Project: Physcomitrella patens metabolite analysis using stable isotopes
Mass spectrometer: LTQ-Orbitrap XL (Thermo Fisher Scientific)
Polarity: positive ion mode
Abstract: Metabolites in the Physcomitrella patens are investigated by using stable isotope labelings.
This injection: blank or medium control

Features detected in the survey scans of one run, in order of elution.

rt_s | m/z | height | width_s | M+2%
2772 | 403.233 | 4.9e3 | 27 | -
2772 | 590.317 | 4.8e3 | 56 | -
2772 | 638.375 | 4.8e3 | 21 | -
2772 | 330.191 | 4.6e3 | 48 | -
2772 | 528.317 | 4.6e3 | 13 | -
2772 | 188.636 | 4.6e3 | 35 | -
2772 | 610.344 | 4.5e3 | 16 | -
2772 | 322.186 | 4.2e3 | 27 | -
2774 | 198.407 | 9.0e3 | 29 | -
2774 | 588.338 | 7.3e3 | 593 | -
2774 | 658.453 | 6.5e3 | 37 | -
2774 | 551.504 | 5.4e3 | 53 | -
2774 | 718.437 | 3.9e3 | 16 | -
2777 | 405.322 | 6.7e3 | 377 | -
2777 | 678.443 | 6.3e3 | 16 | -
2777 | 353.269 | 5.7e3 | 72 | -
2777 | 411.311 | 5.0e3 | 74 | -
2780 | 372.311 | 1.0e4 | 53 | -
2783 | 732.453 | 3.9e3 | 32 | -
2785 | 458.348 | 1.3e4 | 61 | -
2785 | 427.306 | 1.0e4 | 16 | -
2785 | 445.174 | 6.9e3 | 481 | -
2785 | 313.201 | 5.7e3 | 96 | -
2785 | 315.180 | 5.5e3 | 67 | -
2785 | 730.245 | 5.4e3 | 29 | -
2785 | 718.474 | 4.9e3 | 27 | -
2785 | 578.013 | 4.8e3 | 21 | -
2785 | 748.485 | 4.7e3 | 21 | -
2785 | 188.632 | 4.3e3 | 13 | -
2788 | 290.160 | 4.5e3 | 24 | -
2790 | 201.976 | 6.1e3 | 64 | -
2790 | 382.244 | 5.0e3 | 16 | -
2790 | 399.238 | 4.4e3 | 43 | -
2793 | 383.279 | 1.4e4 | 21 | -
2793 | 273.169 | 6.2e3 | 27 | -
2793 | 672.468 | 6.1e3 | 85 | -
2793 | 648.359 | 5.2e3 | 32 | -
2793 | 417.285 | 5.2e3 | 16 | -
2793 | 141.959 | 4.8e3 | 26 | -
2793 | 720.417 | 4.8e3 | 19 | -
2793 | 227.201 | 4.3e3 | 34 | -
2793 | 804.264 | 4.1e3 | 26 | -
2798 | 346.186 | 5.7e3 | 146 | -
2798 | 516.281 | 4.6e3 | 29 | -
2801 | 546.364 | 1.3e4 | 422 | -
2801 | 227.128 | 1.1e4 | 21 | -
2801 | 692.422 | 1.1e4 | 13 | -
2801 | 460.327 | 9.1e3 | 298 | -
2801 | 602.390 | 8.9e3 | 505 | -
2801 | 616.369 | 8.3e3 | 203 | -
2801 | 636.395 | 7.9e3 | 551 | -
2801 | 110.020 | 7.8e3 | 80 | -
2801 | 353.233 | 7.3e3 | 194 | -
2801 | 423.383 | 6.4e3 | 71 | -
2801 | 241.143 | 6.2e3 | 26 | -
2801 | 470.311 | 6.1e3 | 29 | -
2801 | 704.421 | 6.0e3 | 58 | -
2801 | 339.253 | 5.9e3 | 24 | -
2801 | 570.400 | 5.7e3 | 26 | -
2801 | 448.327 | 5.6e3 | 101 | -
2801 | 644.401 | 5.5e3 | 88 | -
2801 | 594.385 | 5.2e3 | 83 | -
2801 | 504.390 | 5.2e3 | 29 | -
2801 | 119.107 | 5.1e3 | 21 | -
2801 | 432.332 | 5.1e3 | 58 | -
2801 | 551.504 | 4.8e3 | 16 | -
2801 | 552.302 | 4.5e3 | 34 | -
2801 | 188.615 | 4.3e3 | 26 | -
2801 | 188.618 | 4.1e3 | 16 | -
2804 | 658.416 | 6.2e3 | 85 | -
2804 | 366.212 | 5.7e3 | 37 | -
2804 | 508.348 | 5.7e3 | 45 | -
2804 | 705.210 | 5.5e3 | 32 | -
2804 | 396.223 | 5.4e3 | 64 | -
2804 | 496.276 | 5.3e3 | 16 | -
2804 | 327.180 | 5.1e3 | 48 | -
2804 | 387.238 | 4.9e3 | 42 | -
2806 | 376.197 | 6.4e3 | 168 | -
2809 | 478.338 | 4.8e3 | 24 | -
2809 | 575.503 | 4.8e3 | 24 | -
2809 | 396.259 | 4.3e3 | 29 | -
2812 | 556.385 | 5.3e3 | 50 | -
2812 | 650.411 | 5.2e3 | 29 | -
2812 | 648.432 | 5.1e3 | 26 | -
2812 | 346.285 | 4.7e3 | 16 | -
2814 | 293.175 | 1.1e4 | 11 | -
2820 | 655.551 | 1.2e4 | 58 | -
2820 | 486.343 | 1.1e4 | 383 | -
2820 | 464.322 | 6.1e3 | 29 | -
2820 | 273.169 | 6.0e3 | 45 | -
2820 | 530.296 | 5.8e3 | 130 | -
2820 | 446.119 | 5.7e3 | 45 | -
2820 | 638.375 | 5.6e3 | 24 | -
2820 | 676.463 | 5.6e3 | 32 | -
2820 | 406.207 | 5.4e3 | 40 | -
2820 | 139.988 | 5.4e3 | 112 | -
2820 | 306.191 | 5.4e3 | 37 | -
2820 | 318.228 | 5.1e3 | 16 | -
2820 | 139.112 | 5.1e3 | 26 | -
2820 | 614.390 | 5.0e3 | 32 | -
2820 | 702.479 | 4.8e3 | 40 | -
2820 | 722.432 | 4.8e3 | 37 | -
2820 | 718.474 | 4.5e3 | 37 | -
2822 | 325.256 | 9.2e3 | 510 | -
2822 | 622.343 | 5.9e3 | 224 | -
2822 | 468.441 | 5.6e3 | 40 | -
2822 | 704.458 | 5.2e3 | 24 | -
2822 | 188.626 | 4.9e3 | 173 | -
2822 | 188.622 | 4.7e3 | 82 | -
2825 | 290.160 | 5.6e3 | 48 | -
2825 | 554.317 | 5.5e3 | 48 | -
2825 | 374.290 | 5.2e3 | 58 | -
2825 | 179.107 | 5.0e3 | 27 | -
2828 | 272.258 | 7.6e3 | 11 | -
2828 | 376.269 | 6.6e3 | 71 | -
2830 | 241.143 | 5.0e3 | 13 | -
2830 | 213.112 | 4.9e3 | 29 | -
2830 | 269.211 | 4.7e3 | 45 | -
2830 | 387.311 | 4.5e3 | 61 | -
2833 | 167.055 | 1.2e4 | 13 | -
2833 | 702.442 | 6.8e3 | 135 | -
2833 | 416.228 | 6.8e3 | 265 | -
2833 | 644.473 | 5.9e3 | 58 | -
2833 | 594.385 | 5.3e3 | 24 | -
2833 | 628.405 | 5.2e3 | 42 | -
2833 | 113.060 | 5.1e3 | 34 | -
2833 | 648.359 | 5.0e3 | 56 | -
2833 | 504.389 | 4.8e3 | 16 | -
2833 | 188.635 | 4.2e3 | 13 | -
2833 | 678.369 | 3.8e3 | 19 | -
2835 | 298.082 | 1.3e4 | 13 | -
2835 | 550.280 | 1.1e4 | 11 | -
2835 | 506.260 | 5.4e3 | 26 | -
2838 | 198.409 | 9.1e3 | 85 | -
2838 | 678.406 | 8.9e3 | 24 | -
2838 | 235.180 | 7.7e3 | 13 | -
2838 | 337.165 | 7.6e3 | 13 | -
2838 | 634.416 | 7.4e3 | 337 | -
2838 | 470.348 | 7.0e3 | 313 | -
2838 | 174.957 | 6.8e3 | 177 | -
2838 | 608.328 | 6.8e3 | 32 | -
2838 | 632.364 | 6.6e3 | 531 | -
2838 | 560.307 | 6.5e3 | 138 | -
2838 | 614.463 | 6.5e3 | 61 | -
2838 | 330.191 | 5.9e3 | 26 | -
2838 | 734.432 | 5.8e3 | 42 | -
2838 | 688.427 | 5.8e3 | 153 | -
2838 | 476.358 | 5.5e3 | 26 | -
2838 | 400.270 | 5.5e3 | 61 | -
2838 | 241.074 | 5.4e3 | 93 | -
2838 | 596.364 | 5.4e3 | 213 | -
2838 | 494.260 | 5.3e3 | 53 | -
2838 | 732.453 | 5.2e3 | 21 | -
2838 | 188.625 | 5.1e3 | 58 | -
2838 | 666.406 | 4.9e3 | 34 | -
2838 | 576.302 | 4.9e3 | 42 | -
2838 | 267.159 | 4.8e3 | 19 | -
2838 | 720.416 | 4.8e3 | 45 | -
2838 | 404.301 | 4.7e3 | 45 | -
2838 | 399.238 | 4.2e3 | 29 | -
2838 | 188.644 | 4.1e3 | 26 | -
2841 | 648.432 | 8.6e3 | 21 | -
2841 | 294.264 | 7.0e3 | 26 | -
2841 | 556.385 | 5.9e3 | 87 | -
2841 | 484.327 | 5.4e3 | 24 | -
2841 | 188.640 | 4.9e3 | 53 | -
2841 | 600.374 | 4.2e3 | 34 | -
2843 | 674.448 | 6.7e3 | 250 | -
2843 | 267.232 | 4.8e3 | 56 | -
2846 | 309.279 | 9.4e3 | 42 | -
2846 | 584.380 | 4.5e3 | 26 | -
2846 | 512.358 | 4.1e3 | 16 | -
2849 | 386.290 | 7.1e3 | 82 | -
2849 | 676.390 | 7.0e3 | 200 | -
2849 | 708.416 | 4.9e3 | 29 | -
2849 | 852.560 | 4.2e3 | 13 | -
2851 | 253.143 | 4.7e3 | 16 | -
2851 | 153.091 | 4.2e3 | 29 | -
2854 | 259.190 | 9.5e3 | 16 | -
2854 | 521.136 | 9.0e3 | 312 | -
2854 | 368.425 | 7.6e3 | 18 | -
2854 | 650.411 | 6.1e3 | 77 | -
2854 | 325.274 | 5.7e3 | 24 | -
2854 | 578.238 | 5.4e3 | 18 | -
2854 | 386.326 | 5.0e3 | 37 | -
2854 | 403.233 | 4.9e3 | 18 | -
2854 | 526.286 | 4.7e3 | 24 | -
2854 | 420.296 | 4.5e3 | 56 | -
2857 | 558.327 | 7.6e3 | 111 | -
2857 | 139.112 | 4.0e3 | 18 | -
2857 | 188.634 | 3.6e3 | 10 | -
2859 | 515.328 | 9.8e3 | 40 | -
2859 | 586.359 | 5.6e3 | 173 | -
2859 | 462.234 | 5.3e3 | 34 | -
2859 | 343.212 | 4.6e3 | 18 | -
2859 | 592.406 | 4.0e3 | 16 | -
2862 | 198.410 | 9.1e3 | 34 | -
2862 | 273.169 | 6.1e3 | 40 | -
2862 | 358.295 | 5.6e3 | 98 | -
2864 | 510.327 | 6.9e3 | 37 | -
2864 | 718.437 | 6.2e3 | 21 | -
2864 | 346.186 | 5.9e3 | 58 | -
2864 | 716.458 | 5.7e3 | 19 | -
2864 | 668.176 | 5.7e3 | 19 | -
2864 | 662.447 | 5.5e3 | 87 | -
2864 | 414.234 | 5.2e3 | 32 | -
2864 | 706.437 | 4.8e3 | 40 | -
2867 | 622.380 | 7.7e3 | 458 | -
2867 | 644.400 | 5.6e3 | 40 | -
2867 | 642.458 | 5.4e3 | 29 | -
2867 | 360.311 | 5.3e3 | 32 | -
2867 | 426.358 | 5.1e3 | 16 | -
2870 | 412.342 | 7.8e3 | 34 | -
2870 | 578.195 | 6.7e3 | 27 | -
2870 | 674.411 | 6.3e3 | 29 | -
2870 | 704.458 | 5.6e3 | 13 | -
2870 | 560.307 | 5.5e3 | 48 | -
2870 | 624.359 | 5.5e3 | 178 | -
2870 | 428.265 | 5.2e3 | 26 | -
2870 | 610.344 | 5.1e3 | 34 | -
2870 | 402.212 | 5.0e3 | 29 | -
2870 | 179.107 | 4.9e3 | 37 | -
2870 | 330.264 | 4.9e3 | 27 | -
2873 | 239.164 | 5.3e3 | 37 | -
2873 | 544.312 | 5.2e3 | 56 | -
2873 | 502.265 | 4.9e3 | 37 | -
2873 | 716.494 | 4.8e3 | 79 | -
2873 | 381.300 | 4.7e3 | 19 | -
2875 | 484.363 | 7.1e3 | 172 | -
2875 | 398.327 | 7.0e3 | 114 | -
2875 | 604.442 | 6.6e3 | 98 | -
2875 | 382.244 | 6.5e3 | 74 | -
2875 | 294.264 | 5.1e3 | 13 | -
2875 | 678.406 | 4.9e3 | 84 | -
2875 | 458.384 | 4.9e3 | 19 | -
2875 | 664.427 | 3.9e3 | 24 | -
2878 | 367.284 | 7.5e3 | 34 | -
2878 | 722.505 | 6.5e3 | 24 | -
2878 | 358.259 | 6.1e3 | 69 | -
2878 | 313.274 | 6.1e3 | 11 | -
2878 | 686.484 | 5.1e3 | 27 | -
2878 | 628.406 | 4.5e3 | 37 | -
2880 | 330.290 | 8.9e3 | 358 | -
2880 | 341.361 | 7.3e3 | 95 | -
2880 | 396.223 | 6.6e3 | 77 | -
2880 | 539.146 | 6.5e3 | 228 | -
2880 | 362.254 | 6.3e3 | 92 | -
2880 | 690.479 | 5.2e3 | 50 | -
2880 | 584.452 | 4.7e3 | 42 | -
2880 | 670.452 | 4.5e3 | 24 | -
2880 | 423.383 | 4.4e3 | 16 | -
2883 | 324.202 | 6.0e3 | 134 | -
2886 | 446.348 | 6.6e3 | 166 | -
2886 | 266.233 | 6.1e3 | 27 | -
2886 | 498.379 | 6.0e3 | 108 | -
2886 | 790.248 | 4.7e3 | 26 | -
2886 | 290.160 | 4.5e3 | 19 | -
2886 | 570.364 | 4.3e3 | 16 | -
2888 | 353.233 | 5.8e3 | 66 | -
2888 | 676.390 | 5.3e3 | 37 | -
2888 | 448.327 | 4.9e3 | 37 | -
2888 | 306.191 | 4.6e3 | 29 | -
2888 | 476.358 | 4.5e3 | 24 | -
2891 | 678.479 | 7.9e3 | 40 | -
2894 | 280.264 | 8.4e3 | 11 | -
2894 | 195.138 | 5.4e3 | 18 | -
2894 | 387.311 | 4.9e3 | 21 | -
2894 | 301.165 | 4.5e3 | 45 | -
2896 | 578.390 | 1.1e4 | 116 | -
2896 | 634.453 | 7.5e3 | 113 | -
2896 | 197.081 | 6.1e3 | 76 | -
2896 | 516.281 | 5.5e3 | 58 | -
2896 | 644.400 | 4.6e3 | 16 | -
2899 | 568.192 | 8.7e3 | 261 | -
2899 | 460.363 | 6.9e3 | 111 | -
2899 | 374.290 | 5.3e3 | 18 | -
2899 | 518.405 | 5.3e3 | 34 | -
2902 | 648.432 | 6.3e3 | 13 | -
2902 | 325.274 | 5.8e3 | 37 | -
2902 | 652.390 | 5.3e3 | 87 | -
2902 | 546.291 | 5.3e3 | 42 | -
2902 | 572.343 | 5.1e3 | 37 | -
2902 | 720.416 | 4.0e3 | 18 | -
2904 | 425.326 | 5.6e3 | 26 | -
2904 | 554.317 | 5.3e3 | 45 | -
2907 | 538.148 | 1.0e4 | 231 | -
2907 | 608.328 | 5.6e3 | 16 | -
2907 | 311.185 | 5.5e3 | 39 | -
2907 | 718.437 | 5.2e3 | 34 | -
2907 | 742.195 | 5.1e3 | 53 | -
2912 | 311.276 | 1.0e4 | 308 | -
2912 | 653.536 | 8.0e3 | 333 | -
2912 | 706.437 | 7.9e3 | 40 | -
2912 | 662.375 | 7.3e3 | 18 | -
2912 | 464.322 | 6.9e3 | 53 | -
2912 | 674.411 | 6.8e3 | 71 | -
2912 | 704.421 | 5.5e3 | 87 | -
2912 | 485.288 | 5.2e3 | 29 | -
2912 | 188.640 | 4.9e3 | 60 | -
2912 | 438.233 | 4.7e3 | 24 | -
2912 | 188.642 | 4.7e3 | 24 | -
2912 | 188.638 | 4.7e3 | 18 | -
2912 | 290.160 | 4.6e3 | 45 | -
2915 | 590.426 | 8.6e3 | 276 | -
2915 | 506.260 | 5.3e3 | 29 | -
2915 | 432.332 | 5.2e3 | 39 | -
2915 | 315.180 | 4.1e3 | 26 | -
2917 | 188.630 | 5.9e3 | 92 | -
2917 | 400.342 | 5.8e3 | 39 | -
2917 | 386.327 | 5.4e3 | 34 | -
2917 | 420.296 | 5.3e3 | 45 | -
2917 | 414.285 | 5.0e3 | 42 | -
2917 | 643.210 | 4.0e3 | 24 | -
2920 | 602.354 | 7.9e3 | 520 | -
2920 | 414.358 | 7.8e3 | 79 | -
2920 | 211.133 | 7.6e3 | 87 | -
2920 | 564.302 | 7.2e3 | 37 | -
2920 | 490.374 | 5.5e3 | 50 | -
2920 | 385.222 | 4.7e3 | 34 | -
2923 | 556.156 | 1.2e4 | 10 | -
2923 | 494.260 | 6.4e3 | 45 | -
2923 | 334.222 | 6.3e3 | 24 | -
2923 | 266.233 | 5.8e3 | 50 | -
2923 | 686.484 | 5.4e3 | 24 | -
2923 | 239.164 | 5.2e3 | 24 | -
2923 | 632.473 | 5.1e3 | 26 | -
2923 | 469.314 | 5.0e3 | 18 | -
2923 | 650.411 | 4.7e3 | 16 | -
2925 | 586.359 | 6.2e3 | 21 | -
2925 | 516.281 | 4.9e3 | 18 | -
2925 | 526.411 | 4.8e3 | 24 | -
2928 | 423.383 | 4.2e3 | 29 | -
2931 | 702.479 | 5.8e3 | 71 | -
2931 | 746.505 | 5.5e3 | 47 | -
2931 | 442.316 | 5.5e3 | 13 | -
2931 | 648.359 | 5.3e3 | 37 | -
2931 | 353.233 | 4.6e3 | 21 | -
2933 | 688.463 | 6.7e3 | 244 | -
2933 | 462.234 | 6.3e3 | 66 | -
2933 | 644.401 | 5.7e3 | 37 | -
2933 | 556.385 | 5.4e3 | 29 | -
2933 | 552.302 | 5.3e3 | 108 | -
2936 | 530.442 | 4.0e3 | 21 | -
2941 | 557.172 | 9.0e3 | 225 | -
2941 | 438.234 | 5.5e3 | 29 | -
2944 | 652.391 | 6.4e3 | 16 | -
2944 | 412.254 | 6.4e3 | 76 | -
2944 | 662.447 | 5.8e3 | 31 | -
2944 | 286.302 | 5.1e3 | 18 | -
2946 | 498.379 | 6.1e3 | 76 | -
2946 | 344.207 | 6.0e3 | 97 | -
2946 | 560.452 | 5.9e3 | 50 | -
2946 | 295.190 | 5.7e3 | 31 | -
2946 | 572.343 | 5.6e3 | 16 | -
2946 | 498.291 | 5.4e3 | 66 | -
2946 | 288.181 | 4.8e3 | 26 | -
2946 | 690.479 | 4.1e3 | 26 | -
2949 | 314.269 | 6.5e3 | 18 | -
2949 | 686.520 | 5.0e3 | 21 | -
2951 | 690.443 | 6.4e3 | 29 | -
2951 | 590.317 | 6.2e3 | 31 | -
2951 | 241.074 | 5.8e3 | 29 | -
2951 | 510.328 | 5.6e3 | 34 | -
2951 | 686.447 | 5.6e3 | 24 | -
2951 | 508.348 | 5.5e3 | 21 | -
2951 | 648.468 | 5.3e3 | 24 | -
2951 | 405.322 | 5.2e3 | 34 | -
2951 | 748.485 | 4.1e3 | 21 | -
2957 | 464.322 | 5.6e3 | 18 | -
2957 | 239.164 | 4.5e3 | 21 | -
2959 | 558.327 | 9.6e3 | 26 | -
2959 | 139.075 | 7.9e3 | 29 | -
2959 | 174.128 | 7.1e3 | 26 | -
2959 | 372.238 | 6.7e3 | 70 | -
2959 | 544.312 | 6.5e3 | 84 | -
2959 | 460.363 | 5.9e3 | 18 | -
2959 | 122.096 | 5.9e3 | 21 | -
2959 | 304.175 | 5.6e3 | 31 | -
2959 | 596.328 | 5.5e3 | 24 | -
2962 | 516.353 | 1.2e4 | 355 | -
2962 | 427.342 | 8.6e3 | 39 | -
2962 | 330.264 | 5.4e3 | 24 | -
2962 | 732.452 | 5.2e3 | 26 | -
2962 | 516.281 | 5.1e3 | 26 | -
2962 | 387.238 | 4.6e3 | 24 | -
2965 | 660.432 | 7.4e3 | 78 | -
2965 | 266.233 | 7.1e3 | 18 | -
2967 | 172.133 | 1.0e4 | 10 | -
2967 | 514.338 | 7.4e3 | 21 | -
2967 | 358.222 | 5.5e3 | 23 | -
2967 | 485.287 | 5.3e3 | 39 | -
2970 | 542.317 | 7.0e3 | 31 | -
2970 | 680.385 | 6.2e3 | 92 | -
2970 | 428.301 | 6.2e3 | 50 | -
2970 | 692.422 | 5.8e3 | 63 | -
2970 | 188.618 | 5.4e3 | 16 | -
2970 | 440.249 | 5.3e3 | 44 | -
2970 | 746.469 | 5.3e3 | 29 | -
2970 | 414.249 | 4.7e3 | 34 | -
2972 | 198.407 | 1.2e4 | 68 | -
